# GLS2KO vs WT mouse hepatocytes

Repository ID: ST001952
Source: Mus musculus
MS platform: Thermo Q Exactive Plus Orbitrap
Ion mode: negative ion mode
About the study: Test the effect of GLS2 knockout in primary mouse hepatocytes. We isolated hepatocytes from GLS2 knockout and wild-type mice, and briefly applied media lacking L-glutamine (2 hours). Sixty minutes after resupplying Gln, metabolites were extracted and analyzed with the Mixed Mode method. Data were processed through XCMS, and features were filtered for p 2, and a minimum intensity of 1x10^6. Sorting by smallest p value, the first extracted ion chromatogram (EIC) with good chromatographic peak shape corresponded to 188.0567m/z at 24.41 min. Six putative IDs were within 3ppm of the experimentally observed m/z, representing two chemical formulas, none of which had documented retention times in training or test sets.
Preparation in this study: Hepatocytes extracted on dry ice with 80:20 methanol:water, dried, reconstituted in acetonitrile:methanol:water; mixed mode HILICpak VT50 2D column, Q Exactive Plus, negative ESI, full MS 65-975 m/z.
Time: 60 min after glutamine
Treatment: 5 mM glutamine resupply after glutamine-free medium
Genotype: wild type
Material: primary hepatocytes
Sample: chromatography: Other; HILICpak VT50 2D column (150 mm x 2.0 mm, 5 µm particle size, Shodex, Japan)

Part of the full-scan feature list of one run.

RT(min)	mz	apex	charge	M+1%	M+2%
22.70	195.2251	6.2e4	-	-	-
22.70	194.6686	5.6e4	-	-	-
22.70	127.6028	4.0e4	-	-	-
22.70	177.1768	3.9e4	-	-	-
22.72	176.6956	3.7e4	-	-	-
22.78	96.8721	1.9e5	-	-	-
22.78	98.8486	1.6e5	-	-	-
22.78	99.0497	1.4e5	-	-	-
22.78	101.0498	4.2e4	-	-	-
22.81	142.9754	9.0e4	-	-	-
22.81	72.9933	8.4e4	-	-	-
22.83	126.9523	4.4e4	-	-	-
22.85	286.0110	9.3e4	-	-	-
22.88	96.8723	1.8e5	-	-	-
22.88	98.8487	1.8e5	-	-	-
22.88	100.8427	5.7e4	-	-	-
22.88	97.0680	5.6e4	-	-	-
22.89	98.9740	1.5e5	-	-	-
22.92	96.9564	4.2e4	-	-	-
22.94	126.8854	8.5e4	-	-	-
22.94	98.9355	4.1e4	-	-	-
22.94	96.9835	3.7e4	-	-	-
22.95	127.0524	7.7e4	-	-	-
22.97	126.9249	7.3e4	-	-	-
22.97	126.8853	6.9e4	-	-	-
22.98	91.0039	1.9e5	-	-	-
22.98	273.9923	1.2e5	-	-	-
22.99	116.9348	1.1e5	-	-	-
23.01	126.7600	1.5e5	-	-	-
23.01	99.0503	1.0e5	-	-	-
23.01	98.8491	7.7e4	-	-	-
23.04	126.9256	7.7e4	-	-	-
23.04	98.9633	3.6e4	-	-	-
23.07	190.8853	1.1e5	-	-	-
23.07	126.9258	5.7e4	-	-	-
23.07	126.9517	4.9e4	-	-	-
23.08	271.9952	1.8e5	-	-	-
23.08	366.9618	4.2e4	-	-	-
23.10	98.8485	1.4e5	-	-	-
23.10	72.9933	1.2e5	-	-	-
23.10	96.8721	1.2e5	-	-	-
23.10	97.0674	1.2e5	-	-	-
23.10	126.9255	6.5e4	-	-	-
23.10	100.8424	4.3e4	-	-	-
23.14	318.0191	6.0e4	-	-	-
23.15	316.0219	8.3e4	-	-	-
23.18	202.0727	2.1e5	-	-	-
23.18	130.0876	1.7e5	-	-	-
23.18	336.8886	1.7e5	-	-	-
23.18	121.0299	1.6e5	-	-	-
23.18	101.0610	7.7e4	-	-	-
23.18	99.0090	5.5e4	-	-	-
23.18	187.0982	5.4e4	-	-	-
23.18	161.0460	5.3e4	-	-	-
23.18	456.8480	4.8e4	-	-	-
23.18	159.0667	4.6e4	-	-	-
23.18	232.9030	4.6e4	-	-	-
23.18	73.0297	4.5e4	-	-	-
23.18	173.0825	4.2e4	-	-	-
23.20	91.0039	2.2e5	-	-	-
23.20	99.0498	2.0e5	-	-	-
23.20	98.8486	1.6e5	-	-	-
23.20	101.0246	1.4e5	-	-	-
23.20	97.0674	1.3e5	-	-	-
23.20	126.7603	1.0e5	-	-	-
23.20	96.8722	1.0e5	-	-	-
23.20	388.9436	1.0e5	-	-	-
23.20	343.0213	7.5e4	-	-	-
23.20	122.9763	7.3e4	-	-	-
23.20	328.5140	6.4e4	-	-	-
23.20	101.0498	6.0e4	-	-	-
23.20	327.3009	5.3e4	-	-	-
23.20	100.8426	5.2e4	-	-	-
23.20	75.0752	4.3e4	-	-	-
23.21	76.0124	6.5e4	-	-	-
23.23	226.8310	6.3e4	-	-	-
23.23	486.9206	5.7e4	-	-	-
23.24	126.7593	2.5e5	-	-	-
23.24	298.9197	1.7e5	1	4	-
23.24	290.9662	8.6e4	-	-	-
23.26	313.8919	1.7e5	-	-	-
23.26	238.9946	4.8e4	-	-	-
23.27	91.0040	1.9e5	-	-	-
23.29	76.0123	9.1e4	-	-	-
23.33	126.8849	3.7e4	-	-	-
23.35	126.7592	2.4e5	-	-	-
23.38	384.9296	5.7e4	-	-	-
23.38	126.9526	4.0e4	-	-	-
23.41	126.8861	8.7e4	-	-	-
23.41	126.9245	5.0e4	-	-	-
23.45	126.8858	1.2e5	-	-	-
23.45	98.8486	7.4e4	-	-	-
23.45	96.8722	4.7e4	-	-	-
23.46	126.9253	1.0e5	-	-	-
23.46	99.0499	9.0e4	-	-	-
23.46	126.9519	6.5e4	-	-	-
23.46	97.0675	5.8e4	-	-	-
23.46	75.0753	4.6e4	-	-	-
23.48	356.8981	1.3e5	-	-	-
23.48	284.9167	1.0e5	-	-	-
